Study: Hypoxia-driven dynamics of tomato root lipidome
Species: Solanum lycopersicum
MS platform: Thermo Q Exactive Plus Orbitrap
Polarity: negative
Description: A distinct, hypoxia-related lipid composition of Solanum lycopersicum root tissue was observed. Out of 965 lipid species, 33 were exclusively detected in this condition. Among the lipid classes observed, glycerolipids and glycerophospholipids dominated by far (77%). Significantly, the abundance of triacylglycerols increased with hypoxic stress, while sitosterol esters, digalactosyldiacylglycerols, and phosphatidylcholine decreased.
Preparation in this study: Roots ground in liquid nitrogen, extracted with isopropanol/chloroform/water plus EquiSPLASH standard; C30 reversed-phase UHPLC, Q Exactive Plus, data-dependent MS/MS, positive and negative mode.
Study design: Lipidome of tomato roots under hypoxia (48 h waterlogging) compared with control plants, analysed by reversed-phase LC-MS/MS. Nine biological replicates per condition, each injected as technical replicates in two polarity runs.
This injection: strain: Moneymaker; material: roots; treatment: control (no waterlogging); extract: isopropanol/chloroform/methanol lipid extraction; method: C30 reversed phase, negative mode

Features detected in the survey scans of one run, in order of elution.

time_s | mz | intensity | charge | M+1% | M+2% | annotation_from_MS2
54 | 110.8976 | 2.8e6 | - | - | - |
54 | 306.9195 | 1.1e6 | - | - | - |
54 | 391.0807 | 8.3e5 | - | - | - |
54 | 348.1013 | 7.8e5 | 1 | 29 | 30 |
54 | 439.1743 | 7.4e5 | - | - | - |
56 | 134.0460 | 1.3e6 | - | - | - |
57 | 128.9584 | 1.4e7 | 1 | 2 | 9 |
57 | 233.0666 | 3.6e6 | - | - | - |
57 | 327.1220 | 7.1e5 | - | - | - |
59 | 173.0811 | 3.4e6 | 1 | 10 | - |
59 | 447.1878 | 1.3e6 | - | - | - |
59 | 312.1245 | 1.0e6 | 1 | 24 | - |
59 | 186.1129 | 9.7e5 | - | - | - |
59 | 177.0186 | 9.6e5 | - | - | - |
59 | 268.0597 | 8.7e5 | - | - | - |
59 | 337.1511 | 8.4e5 | - | - | - |
59 | 145.0496 | 8.3e5 | - | - | - |
60 | 121.0283 | 1.6e7 | 1 | 8 | - |
60 | 137.0233 | 1.2e7 | 1 | 8 | - |
60 | 187.0969 | 7.6e6 | 1 | 13 | - |
60 | 171.1019 | 3.4e6 | - | - | - |
60 | 199.0971 | 2.0e6 | - | - | - |
60 | 201.1128 | 1.8e6 | 1 | 11 | - |
60 | 217.1250 | 1.5e6 | - | - | - |
60 | 227.0923 | 1.2e6 | - | - | - |
60 | 203.1284 | 1.0e6 | - | - | - |
60 | 151.0391 | 1.0e6 | - | - | - |
60 | 177.0550 | 9.4e5 | - | - | - |
60 | 431.2290 | 9.4e5 | 1 | 34 | - |
60 | 159.0654 | 8.8e5 | - | - | - |
60 | 165.0549 | 8.3e5 | - | - | - |
60 | 171.0655 | 8.1e5 | - | - | - |
60 | 285.1347 | 7.9e5 | - | - | - |
60 | 215.0922 | 7.7e5 | - | - | - |
60 | 217.1078 | 7.7e5 | - | - | - |
60 | 189.1126 | 7.5e5 | - | - | - |
60 | 243.1239 | 7.3e5 | - | - | - |
60 | 239.0925 | 7.1e5 | - | - | - |
62 | 315.1276 | 1.9e7 | 1 | 16 | 5 |
62 | 185.0813 | 5.9e6 | 1 | 9 | - |
62 | 211.0972 | 3.2e6 | 1 | 15 | - |
62 | 481.2296 | 2.4e6 | 1 | 23 | - | C21H37O12-
62 | 145.0860 | 2.2e6 | - | - | - |
62 | 215.1285 | 1.5e6 | - | - | - |
62 | 131.0702 | 1.3e6 | - | - | - |
62 | 144.0444 | 1.2e6 | - | - | - |
62 | 242.1762 | 1.2e6 | - | - | - |
62 | 347.0599 | 1.1e6 | 1 | 11 | - |
62 | 479.2141 | 9.8e5 | 1 | 20 | - | C21H35O12-
62 | 331.1225 | 9.1e5 | 1 | 19 | 27 |
62 | 255.1240 | 9.1e5 | - | - | - | C13H19O5-
62 | 327.2181 | 8.7e5 | 1 | 19 | - | C18H31O5-
62 | 269.1398 | 7.3e5 | - | - | - |
62 | 197.0814 | 7.1e5 | - | - | - |
64 | 159.1017 | 2.0e6 | - | - | - |
64 | 169.0862 | 1.9e6 | 1 | 9 | - |
64 | 329.2337 | 1.8e6 | 1 | 17 | - |
64 | 138.0186 | 1.8e6 | - | - | - |
64 | 483.2455 | 1.7e6 | - | - | - |
64 | 219.1752 | 8.6e5 | - | - | - |
64 | 317.1608 | 8.0e5 | 1 | 18 | - |
65 | 221.0817 | 6.6e6 | 1 | 13 | - |
65 | 173.1175 | 3.6e6 | 1 | 11 | - |
65 | 115.0751 | 1.1e6 | - | - | - |
65 | 287.1504 | 9.3e5 | 1 | 16 | - |
65 | 229.1444 | 7.5e5 | - | - | - |
67 | 116.9272 | 6.7e6 | - | - | - |
67 | 199.0759 | 9.2e5 | - | - | - |
67 | 325.2023 | 8.8e5 | 1 | 22 | - | C18H29O5-
68 | 223.1337 | 5.3e6 | 1 | 14 | - |
68 | 193.0864 | 2.2e6 | 1 | 12 | - |
68 | 253.1446 | 2.0e6 | 1 | 14 | - | C14H21O4-
68 | 227.1287 | 1.2e6 | 1 | 14 | - | C12H19O4-
68 | 295.1553 | 1.0e6 | 1 | 16 | - | C16H23O5-
68 | 421.2086 | 8.2e5 | - | - | - |
68 | 345.1559 | 7.4e5 | 1 | 10 | - |
68 | 243.1602 | 7.0e5 | - | - | - |
70 | 293.1762 | 1.1e8 | 1 | 19 | 2 | C17H25O4-
70 | 267.1604 | 1.3e7 | 1 | 16 | 1 |
70 | 587.3594 | 7.1e6 | - | - | - |
70 | 407.1690 | 5.7e6 | 1 | 22 | - |
70 | 236.1053 | 4.7e6 | 1 | 14 | - |
70 | 339.1815 | 3.8e6 | 1 | 18 | - |
70 | 387.2868 | 3.8e6 | - | - | - |
70 | 221.1543 | 3.6e6 | 1 | 13 | - |
70 | 141.0910 | 3.1e6 | 1 | 9 | - |
70 | 309.1711 | 3.0e6 | 1 | 20 | - |
70 | 187.1333 | 3.0e6 | 1 | 13 | - |
70 | 209.1179 | 2.4e6 | - | - | - | C12H17O3-
70 | 220.1463 | 1.9e6 | - | - | - |
70 | 329.1526 | 1.8e6 | - | - | - |
70 | 561.3440 | 1.5e6 | - | - | - |
70 | 453.1590 | 1.4e6 | 1 | 24 | - |
70 | 435.2239 | 1.2e6 | - | - | - |
70 | 393.1019 | 1.2e6 | - | - | - |
70 | 681.2984 | 1.1e6 | 1 | 35 | - |
70 | 241.1445 | 1.1e6 | - | - | - |
70 | 223.1701 | 1.1e6 | - | - | - |
70 | 438.0990 | 1.0e6 | 1 | 21 | - |
70 | 331.1497 | 6.9e5 | - | - | - |
72 | 265.1481 | 1.2e8 | 1 | 13 | 4 |
72 | 277.1844 | 1.7e7 | 1 | 17 | 4 |
72 | 239.1288 | 7.5e6 | 1 | 14 | - | C13H19O4-
72 | 197.8074 | 3.4e6 | - | - | - |
72 | 297.1532 | 3.0e6 | 1 | 18 | 18 |
72 | 251.1654 | 2.8e6 | 1 | 18 | - |
72 | 329.1610 | 2.8e6 | 1 | 15 | - |
72 | 331.1766 | 2.0e6 | 1 | 18 | - |
72 | 309.2074 | 1.6e6 | 1 | 24 | - |
72 | 199.8045 | 1.5e6 | - | - | - |
72 | 313.1660 | 1.4e6 | 1 | 16 | - |
72 | 311.2232 | 1.3e6 | 1 | 25 | - | C18H31O4-
72 | 122.8969 | 8.7e5 | - | - | - |
73 | 179.1070 | 4.0e7 | 1 | 11 | - |
73 | 116.9058 | 2.4e7 | 1 | 1 | 100 |
73 | 120.8999 | 8.4e6 | - | - | - |
73 | 136.8905 | 1.2e6 | - | - | - |
73 | 163.8394 | 7.6e5 | - | - | - |
75 | 112.9843 | 2.0e7 | - | - | - |
75 | 134.8935 | 3.6e6 | - | - | - |
75 | 225.1130 | 1.7e6 | - | - | - |
75 | 174.9553 | 1.1e6 | 1 | 6 | - |
75 | 301.1659 | 9.6e5 | - | - | - |
75 | 170.8324 | 7.2e5 | - | - | - |
79 | 508.1801 | 3.6e6 | 1 | 25 | 5 |
79 | 554.1701 | 1.1e6 | 1 | 30 | 9 |
83 | 309.1744 | 7.9e5 | - | - | - |
84 | 149.9358 | 1.6e6 | - | - | - |
87 | 302.0466 | 7.5e5 | - | - | - |
92 | 257.0488 | 9.3e5 | 1 | 11 | - |
92 | 199.8505 | 7.3e5 | - | - | - |
95 | 100.9322 | 6.4e6 | - | - | - |
99 | 133.9224 | 1.2e6 | - | - | - |
100 | 193.9261 | 5.9e6 | 1 | 3 | 1 |
100 | 440.1928 | 3.9e6 | 1 | 20 | 4 | C21H30NO9-
100 | 394.1872 | 2.3e6 | 1 | 23 | - |
100 | 149.9358 | 1.9e6 | - | - | - |
100 | 194.9237 | 1.4e6 | - | - | - |
100 | 118.9229 | 1.3e6 | - | - | - |
102 | 156.9800 | 1.1e6 | - | - | - |
102 | 359.2079 | 9.7e5 | 1 | 24 | - |
105 | 133.9224 | 1.2e6 | - | - | - |
107 | 291.2002 | 4.7e6 | 1 | 16 | 5 |
107 | 113.9249 | 1.7e6 | - | - | - |
107 | 309.1744 | 6.9e5 | - | - | - |
108 | 293.1795 | 1.3e7 | 1 | 14 | 5 |
110 | 233.1545 | 2.0e6 | 1 | 18 | - |
110 | 325.1845 | 1.7e6 | - | - | - |
111 | 311.1689 | 1.8e6 | - | - | - |
113 | 115.9194 | 3.8e7 | 1 | 0 | 6 |
113 | 132.9222 | 1.1e7 | - | - | - |
113 | 116.9196 | 4.5e6 | 1 | 7 | - |
113 | 113.9249 | 2.0e6 | - | - | - |
113 | 101.9323 | 1.2e6 | 1 | 6 | - |
113 | 100.9245 | 7.3e5 | - | - | - |
114 | 158.9745 | 2.8e7 | 1 | 3 | 3 |
114 | 144.9223 | 2.2e7 | - | - | - |
114 | 116.9272 | 1.8e7 | - | - | - |
114 | 100.9322 | 8.8e6 | - | - | - |
114 | 192.9282 | 3.1e6 | - | - | - |
114 | 159.9746 | 3.1e6 | 1 | 10 | 2 |
114 | 145.9225 | 2.6e6 | - | - | - |
114 | 149.9358 | 1.7e6 | - | - | - |
114 | 156.9800 | 1.5e6 | 1 | 4 | 13 |
114 | 133.9224 | 1.3e6 | - | - | - |
114 | 117.9350 | 1.1e6 | - | - | - |
114 | 114.9328 | 9.2e5 | - | - | - |
122 | 189.9204 | 2.2e6 | - | - | - |
122 | 118.9229 | 1.7e6 | - | - | - |
122 | 142.9279 | 1.2e6 | - | - | - |
122 | 100.9245 | 8.0e5 | 1 | 9 | - |
134 | 173.9254 | 8.8e5 | - | - | - |
135 | 564.3309 | 3.2e6 | 1 | 28 | 7 | LPC 18:2, C26H50NO7P [M+HCOO]-
135 | 305.2158 | 1.9e6 | 1 | 18 | 5 |
135 | 113.9249 | 1.5e6 | - | - | - |
138 | 118.9229 | 1.6e6 | - | - | - |
138 | 113.9249 | 1.4e6 | - | - | - |
138 | 133.9224 | 9.9e5 | - | - | - |
140 | 476.2785 | 3.1e6 | 1 | 26 | 5 | C23H44NO7P [M-H]-
153 | 100.9322 | 6.3e6 | - | - | - |
153 | 145.9301 | 1.4e6 | - | - | - |
158 | 118.9230 | 1.4e6 | 1 | 2 | - |
166 | 319.2314 | 9.4e5 | 1 | 17 | - |
170 | 339.2001 | 9.1e5 | 1 | 23 | 6 | C19H31O3S-
183 | 540.3309 | 5.1e6 | 1 | 29 | 5 |
191 | 100.9322 | 6.8e6 | - | - | - |
191 | 452.2786 | 5.9e6 | 1 | 24 | 4 |
191 | 118.9230 | 1.4e6 | - | - | - |
199 | 573.3905 | 3.1e6 | 1 | 29 | 6 |
204 | 133.9224 | 1.0e6 | - | - | - |
205 | 485.3380 | 6.6e6 | 1 | 25 | 4 |
208 | 295.2280 | 1.1e6 | 1 | 22 | - |
212 | 321.2107 | 1.7e6 | 1 | 21 | 4 |
212 | 195.8103 | 8.0e5 | - | - | - |
215 | 265.1811 | 3.0e6 | 1 | 18 | - |
215 | 554.3465 | 1.9e6 | 1 | 30 | 7 |
216 | 219.1750 | 9.3e7 | 1 | 16 | 1 |
220 | 134.8936 | 2.9e6 | - | - | - |
221 | 197.8073 | 1.6e6 | - | - | - |
221 | 293.1762 | 1.4e6 | 1 | 19 | - |
